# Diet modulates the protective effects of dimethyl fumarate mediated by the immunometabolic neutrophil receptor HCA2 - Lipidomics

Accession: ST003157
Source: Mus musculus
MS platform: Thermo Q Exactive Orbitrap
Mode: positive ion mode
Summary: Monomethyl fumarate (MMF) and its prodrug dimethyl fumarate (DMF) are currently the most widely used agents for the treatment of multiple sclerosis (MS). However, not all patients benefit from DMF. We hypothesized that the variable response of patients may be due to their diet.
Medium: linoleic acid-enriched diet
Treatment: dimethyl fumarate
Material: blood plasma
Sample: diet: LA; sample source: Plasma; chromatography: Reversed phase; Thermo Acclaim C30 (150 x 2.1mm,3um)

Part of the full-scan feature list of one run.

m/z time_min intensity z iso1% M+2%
537.487 20.92 3.7e6 - - -
911.803 20.92 2.9e6 - - -
893.757 20.96 8.3e6 - - -
780.744 20.96 7.6e6 - - -
653.549 20.96 3.2e6 - - -
1604.354 21.01 1.2e7 1 107 -
754.727 21.01 1.2e7 - - -
1599.400 21.01 1.1e7 - - -
537.524 21.01 7.0e6 - - -
1065.932 21.01 6.5e6 1 78 -
577.470 21.06 6.9e6 - - -
937.872 21.06 6.9e6 - - -
1787.598 21.10 1.2e7 1 85 80
1548.376 21.10 1.0e7 1 121 -
902.724 21.10 1.0e7 - - -
1717.518 21.10 9.8e6 - - -
902.909 21.10 8.4e6 1 65 -
940.832 21.10 6.6e6 1 95 -
1208.115 21.10 4.7e6 - - -
1552.321 21.10 3.0e6 1 137 -
1005.868 21.10 2.6e6 - - -
1688.491 21.15 1.3e7 - - -
1792.553 21.15 1.1e7 1 96 -
606.553 21.15 8.2e6 - - -
944.843 21.15 3.4e6 - - -
1795.562 21.15 3.4e6 - - -
367.335 21.15 3.3e6 - - -
949.746 21.15 2.9e6 - - -
1554.338 21.19 1.3e7 - - -
1523.369 21.19 1.3e7 1 103 62
959.804 21.19 1.1e7 1 62 -
1079.945 21.19 9.4e6 1 52 -
1498.357 21.19 6.9e6 - - -
655.566 21.19 5.8e6 - - -
608.568 21.19 2.0e6 - - -
980.861 21.23 1.1e7 1 68 -
2010.778 21.23 8.5e6 - - -
591.535 21.23 4.2e6 1 39 -
895.770 21.23 3.5e6 - - -
565.518 21.23 2.0e6 - - -
1346.176 21.28 1.1e7 1 105 55
372.360 21.28 8.0e6 - - -
273.257 21.28 7.9e6 1 24 -
341.319 21.28 9.5e5 - - -
838.786 21.32 9.7e6 1 62 -
2040.738 21.32 8.9e6 1 147 -
563.539 21.32 7.5e6 - - -
809.778 21.32 6.4e6 - - -
834.792 21.32 3.3e6 - - -
663.454 21.32 1.2e6 - - -
699.607 21.37 1.2e7 - - -
537.524 21.37 1.1e7 - - -
942.849 21.37 3.9e6 - - -
982.876 21.42 1.1e7 1 63 -
961.817 21.42 5.2e6 1 65 -
919.849 21.42 4.1e6 - - -
1328.204 21.46 5.5e6 - - -
1288.175 21.46 4.4e6 - - -
395.367 21.46 2.0e6 - - -
369.396 21.46 1.8e6 - - -
2587.360 21.51 8.8e6 - - -
259.242 21.51 7.1e6 1 24 -
313.288 21.51 6.6e6 - - -
1942.718 21.51 6.3e6 1 164 -
369.320 21.51 5.7e6 - - -
369.389 21.51 4.4e6 - - -
2560.338 21.51 4.3e6 1 217 -
322.293 21.51 2.8e6 - - -
322.543 21.51 2.5e6 - - -
467.409 21.51 2.0e6 - - -
271.241 21.51 1.8e6 - - -
255.210 21.51 1.5e6 - - -
496.444 21.51 9.5e5 - - -
664.457 21.51 9.0e5 - - -
1221.132 21.56 9.9e6 - - -
257.226 21.56 7.1e6 1 25 -
1194.112 21.56 6.4e6 1 93 -
918.847 21.56 4.9e6 - - -
1865.674 21.56 3.7e6 1 59 -
299.273 21.56 3.3e6 1 30 -
285.257 21.56 3.1e6 - - -
327.304 21.56 2.8e6 - - -
647.576 21.56 2.3e6 - - -
386.377 21.56 2.3e6 - - -
1244.120 21.56 1.7e6 - - -
591.571 21.60 8.1e6 1 46 -
1968.739 21.60 6.1e6 1 142 -
893.838 21.60 4.7e6 - - -
1242.115 21.60 2.2e6 - - -
944.862 21.60 2.1e6 - - -
2015.813 21.65 7.8e6 1 176 -
1994.748 21.65 5.9e6 1 146 -
866.817 21.65 4.6e6 1 65 -
841.761 21.65 4.6e6 1 61 -
692.585 21.65 3.2e6 - - -
1485.396 21.65 2.0e6 - - -
654.619 21.70 1.3e7 - - -
1323.171 21.70 7.0e6 - - -
1927.779 21.70 6.2e6 - - -
938.819 21.70 6.1e6 - - -
815.745 21.70 6.1e6 1 56 -
1900.760 21.70 5.6e6 - - -
383.367 21.70 5.2e6 - - -
1945.738 21.70 4.7e6 1 78 -
1925.771 21.70 4.1e6 - - -
963.836 21.70 2.5e6 - - -
911.803 21.74 1.0e7 - - -
397.382 21.74 6.7e6 - - -
1297.159 21.74 5.0e6 - - -
1920.726 21.74 3.0e6 - - -
1254.188 21.74 2.8e6 - - -
372.371 21.74 1.2e6 - - -
946.879 21.79 3.7e6 1 60 -
645.618 21.79 2.8e6 - - -
1359.256 21.79 1.9e6 - - -
617.586 21.79 1.8e6 - - -
1081.960 21.79 1.2e6 - - -
680.633 21.84 1.1e7 1 45 -
1332.313 21.84 8.1e6 - - -
1968.815 21.84 6.3e6 - - -
920.864 21.84 3.6e6 1 67 -
1942.803 21.84 3.5e6 - - -
1316.291 21.84 3.2e6 - - -
651.607 21.89 9.0e6 1 41 -
287.273 21.89 8.6e6 - - -
890.854 21.89 6.2e6 1 67 -
674.671 21.89 6.1e6 - - -
273.257 21.89 4.9e6 - - -
259.242 21.89 4.8e6 1 19 -
1997.853 21.89 4.6e6 - - -
869.793 21.89 3.9e6 1 36 -
894.848 21.89 2.6e6 1 90 -
847.810 21.89 2.0e6 - - -
672.647 21.89 1.5e6 - - -
721.668 21.89 1.0e6 - - -
2570.409 21.93 1.2e7 1 66 -
565.555 21.93 1.2e7 1 52 10
838.821 21.93 1.1e7 1 60 21
2596.425 21.93 9.8e6 1 76 -
369.326 21.93 7.5e6 - - -
737.695 21.93 7.3e6 1 54 19
257.226 21.93 4.9e6 - - -
271.241 21.93 1.1e6 - - -
524.475 21.93 9.7e5 - - -
993.935 21.98 1.3e7 1 76 -
1334.248 21.98 7.3e6 1 46 20
1955.805 21.98 5.3e6 1 121 -
960.894 21.98 5.2e6 1 70 -
2574.364 21.98 4.4e6 1 79 -
2600.374 21.98 2.8e6 - - -
843.777 21.98 2.7e6 1 58 -
323.301 21.98 2.3e6 - - -
323.551 21.98 2.1e6 - - -
1890.775 21.98 1.7e6 - - -
968.843 21.98 1.4e6 - - -
908.864 22.03 1.1e7 1 63 27
1931.812 22.03 1.1e7 1 103 73
647.573 22.03 7.4e6 1 47 -
1905.803 22.03 6.2e6 1 147 90
2548.346 22.03 4.3e6 1 93 63
1929.792 22.03 3.5e6 1 138 -
682.648 22.03 2.7e6 - - -
1916.795 22.03 2.2e6 - - -
986.911 22.03 1.6e6 1 85 -
1315.282 22.03 1.5e6 - - -
384.370 22.03 1.3e6 - - -
878.854 22.03 1.1e6 - - -
940.837 22.03 1.0e6 - - -
903.821 22.03 9.1e5 - - -
942.886 22.03 8.5e5 - - -
1079.945 22.03 5.5e5 - - -
495.441 22.03 4.7e5 - - -
1281.220 22.07 1.3e7 1 92 56
1952.777 22.07 4.5e6 - - -
1936.766 22.07 3.6e6 1 143 -
1927.770 22.07 2.9e6 1 42 -
1977.794 22.07 2.9e6 - - -
1963.782 22.07 2.6e6 1 86 64
1290.206 22.07 1.7e6 - - -
913.820 22.07 1.3e6 - - -
1338.204 22.07 9.7e5 1 101 -
822.755 22.07 5.3e5 - - -
712.645 22.07 4.0e5 - - -
849.774 22.07 3.6e5 - - -
918.886 22.12 1.4e7 1 68 19
923.841 22.12 5.1e6 1 65 25
948.896 22.12 4.3e6 1 73 -
1312.190 22.12 4.2e6 1 92 60
1286.176 22.12 3.7e6 1 94 56
944.901 22.12 3.5e6 1 74 -
671.574 22.12 3.3e6 - - -
922.880 22.12 2.5e6 1 66 -
646.622 22.12 2.2e6 - - -
834.828 22.12 1.8e6 - - -
974.911 22.12 1.7e6 1 65 -
808.812 22.12 1.4e6 - - -
901.858 22.12 1.4e6 - - -
1297.163 22.12 1.3e6 - - -
696.578 22.12 1.3e6 - - -
1322.175 22.12 1.2e6 1 106 -
1271.148 22.12 6.4e5 - - -
604.538 22.12 4.9e5 - - -
836.841 22.12 4.3e5 - - -
897.826 22.18 1.1e7 1 65 21
875.844 22.18 1.8e6 - - -
552.507 22.18 7.8e5 - - -
944.846 22.18 5.8e5 1 61 -
953.852 22.18 5.6e5 - - -
971.864 22.18 4.4e5 - - -
927.835 22.18 3.9e5 1 93 -
605.552 22.18 3.9e5 - - -
907.777 22.18 2.8e5 1 59 -
1348.269 22.22 5.5e6 - - -
621.619 22.22 4.7e6 1 45 -
1352.222 22.22 3.8e6 1 92 -
1375.299 22.22 2.9e6 1 106 -
2005.833 22.22 1.3e6 1 188 -
1340.219 22.22 1.1e6 - - -
993.884 22.22 9.9e5 1 63 -
1550.437 22.22 6.0e5 - - -
881.760 22.22 5.0e5 1 53 -
848.843 22.22 4.9e5 - - -
1992.824 22.22 4.6e5 - - -
1361.279 22.22 4.6e5 - - -
719.576 22.22 3.0e5 - - -
962.912 22.27 9.8e6 1 67 25
1349.280 22.27 9.3e6 1 93 54
1354.236 22.27 6.5e6 1 88 46
696.666 22.27 4.6e6 1 54 -
988.928 22.27 4.3e6 1 74 28
701.622 22.27 3.9e6 1 54 -
1978.806 22.27 2.4e6 1 121 -
967.868 22.27 2.1e6 1 70 20
748.697 22.27 1.1e6 - - -
1014.943 22.27 8.6e5 1 73 -
1047.984 22.27 8.1e5 1 81 -
1999.881 22.27 6.5e5 - - -
1525.427 22.27 5.2e5 - - -
932.903 22.27 4.5e5 - - -
820.743 22.27 2.1e5 - - -
823.760 22.27 1.9e5 - - -
670.650 22.32 1.2e7 1 51 11
1306.243 22.32 1.1e7 1 103 -
675.605 22.32 5.2e6 1 42 11
936.897 22.32 4.8e6 1 62 22
1973.868 22.32 3.7e6 1 128 -
1948.859 22.32 3.0e6 - - -
1953.797 22.32 2.7e6 1 65 -
2001.901 22.32 2.3e6 1 149 -
1021.968 22.32 2.2e6 1 69 -
941.853 22.32 1.0e6 - - -
906.886 22.32 8.5e5 1 64 -
970.861 22.32 6.4e5 - - -
716.633 22.32 5.7e5 1 51 -
633.616 22.32 4.5e5 - - -
788.619 22.32 2.9e5 - - -
1364.294 22.32 2.4e5 - - -
823.516 22.32 2.2e5 - - -
467.410 22.32 2.0e5 - - -
1268.146 22.36 1.1e6 1 102 -
1002.944 22.36 1.1e6 1 60 34
607.603 22.36 6.0e5 - - -
880.870 22.36 5.8e5 - - -
1348.190 22.36 5.6e5 1 102 -
862.861 22.36 5.0e5 1 62 -
649.592 22.36 4.9e5 1 62 -
674.652 22.36 4.1e5 - - -
946.862 22.36 3.9e5 1 75 -
975.820 22.36 2.4e5 1 75 -
949.801 22.36 2.3e5 - - -
635.634 22.36 2.1e5 - - -
946.919 22.41 3.8e6 1 65 -
951.874 22.41 2.0e6 1 70 24
976.929 22.41 1.8e6 1 70 -
950.913 22.41 1.3e6 1 61 22
920.848 22.41 5.9e5 1 49 -
1994.848 22.41 4.8e5 1 148 100
981.885 22.41 4.4e5 1 64 -
623.578 22.41 4.1e5 - - -
1339.291 22.41 3.4e5 - - -
955.869 22.41 2.9e5 1 69 -
837.848 22.41 2.2e5 - - -
867.816 22.41 2.1e5 - - -
841.798 22.41 2.0e5 - - -
920.905 22.46 5.8e6 1 65 21
925.860 22.46 4.5e6 1 64 21
647.636 22.46 3.6e6 1 49 -
903.878 22.46 5.5e5 1 66 -
675.667 22.46 5.4e5 1 54 -
621.621 22.50 4.8e6 1 44 10
894.891 22.50 3.7e6 1 62 21
899.846 22.50 3.5e6 1 63 19
1016.964 22.50 2.2e6 1 69 29
649.651 22.50 1.1e6 1 44 -
877.864 22.50 3.3e5 1 63 -
1021.919 22.53 6.4e5 1 70 25
1042.980 22.53 4.5e5 1 76 -
972.880 22.53 2.3e5 - - -
951.820 22.53 2.1e5 1 80 -
990.949 22.55 3.4e6 1 67 26
995.904 22.55 1.2e6 1 65 23
925.807 22.55 4.0e5 1 69 -
899.792 22.55 2.7e5 - - -
965.936 22.59 7.1e5 1 31 -
969.889 22.59 3.7e5 1 68 -
1241.123 22.59 2.3e5 1 92 50
934.923 22.61 2.6e5 1 70 -
939.878 22.61 2.5e5 1 65 -
729.657 22.61 1.9e5 - - -
1331.260 22.64 4.2e6 1 104 53
1336.213 22.64 9.6e5 1 105 58
1030.981 22.67 4.2e5 1 72 30
913.863 22.67 2.2e5 1 67 -
1004.965 22.69 5.6e5 1 67 24
1009.921 22.69 2.1e5 1 69 20
974.955 22.72 6.4e5 1 68 24
979.909 22.72 4.7e5 1 68 27
651.612 22.75 2.1e5 1 46 -
948.939 22.77 1.5e6 1 70 24
953.894 22.77 1.3e6 1 67 22
675.669 22.77 6.5e5 1 48 -
316.188 22.77 4.4e5 1 19 -
948.883 22.77 2.8e5 1 62 20
1044.997 22.79 1.4e6 1 76 29
649.654 22.79 1.1e6 1 47 12
1049.953 22.79 5.7e5 1 74 27
1071.013 22.79 4.6e5 1 76 31
927.878 22.82 1.1e6 1 66 21
922.923 22.82 9.5e5 1 68 23
1018.982 22.85 1.5e6 1 70 27
1023.936 22.85 5.2e5 1 72 28
927.821 22.87 4.8e5 1 65 22
922.867 22.87 2.3e5 1 76 -
992.965 22.91 3.6e5 1 67 24
953.837 22.91 2.5e5 1 82 -
1399.322 22.93 5.2e5 1 111 61
1059.012 22.93 2.8e5 1 77 31
1032.997 22.98 2.0e5 1 70 34
1099.044 23.08 4.9e5 1 84 41
981.925 23.08 3.0e5 1 72 30
1103.999 23.08 2.3e5 1 78 32
1247.097 23.08 2.0e5 1 94 39
1073.028 23.10 9.3e5 1 78 30
1077.984 23.10 3.9e5 1 75 26
976.970 23.10 2.8e5 1 76 28
1047.012 23.13 5.6e5 1 72 32
1051.968 23.13 2.3e5 1 80 26
677.686 23.13 2.2e5 1 50 -
955.908 23.15 3.2e5 1 69 23
950.954 23.15 2.8e5 1 58 19
1020.996 23.20 3.0e5 1 69 24
955.852 23.23 2.3e5 1 62 21
1127.074 23.38 4.4e5 1 83 34
1132.029 23.38 2.1e5 1 83 35
1101.058 23.43 6.1e5 1 73 32
1322.179 23.43 2.8e5 1 69 76
1106.014 23.43 2.6e5 1 75 27
1075.042 23.48 2.2e5 1 75 29
760.588 23.70 4.7e5 1 44 -
758.573 23.70 3.2e5 1 48 -
787.607 23.70 2.2e5 - - -
784.588 23.70 2.0e5 1 48 -
1433.359 24.86 2.6e5 1 111 65
1527.437 25.28 2.4e5 1 119 70
1501.421 25.38 7.0e5 1 119 68
1506.375 25.38 3.8e5 1 114 66
1529.452 25.91 4.9e5 1 109 61
1534.405 25.91 2.4e5 1 113 70
1569.483 25.94 4.0e5 1 123 84
1574.436 25.94 2.3e5 1 118 72
1597.514 26.51 2.3e5 1 130 84
695.575 27.92 5.8e5 1 52 26
671.575 27.92 3.5e5 1 52 -
369.352 27.94 9.5e5 1 28 -
690.620 27.94 4.5e5 1 56 24
876.802 27.94 3.9e5 - - -
666.619 27.94 2.8e5 1 52 -
874.787 27.94 2.4e5 1 64 -
695.574 29.98 3.1e5 1 60 -
520.527 35.98 2.7e5 - - -
636.647 36.41 2.3e5 - - -
493.499 36.43 2.0e5 - - -
464.464 36.45 5.6e5 - - -
552.553 36.45 5.2e5 1 43 -
492.496 36.51 5.1e5 - - -
465.467 36.51 2.1e5 - - -
664.678 36.51 2.0e5 - - -
608.616 36.56 2.9e5 - - -
524.522 36.63 4.4e5 - - -
580.584 36.63 3.5e5 - - -
369.351 36.67 2.3e5 1 31 -
786.599 36.69 3.6e5 1 53 -
788.614 36.69 2.8e5 - - -
760.583 36.69 2.8e5 1 48 -
758.567 36.69 2.2e5 1 41 -
903.818 36.69 2.1e5 - - -
920.839 36.74 1.1e6 1 14 -
702.862 36.74 1.0e6 1 10 -
852.852 36.74 1.0e6 1 12 -
988.827 36.74 9.9e5 1 15 -
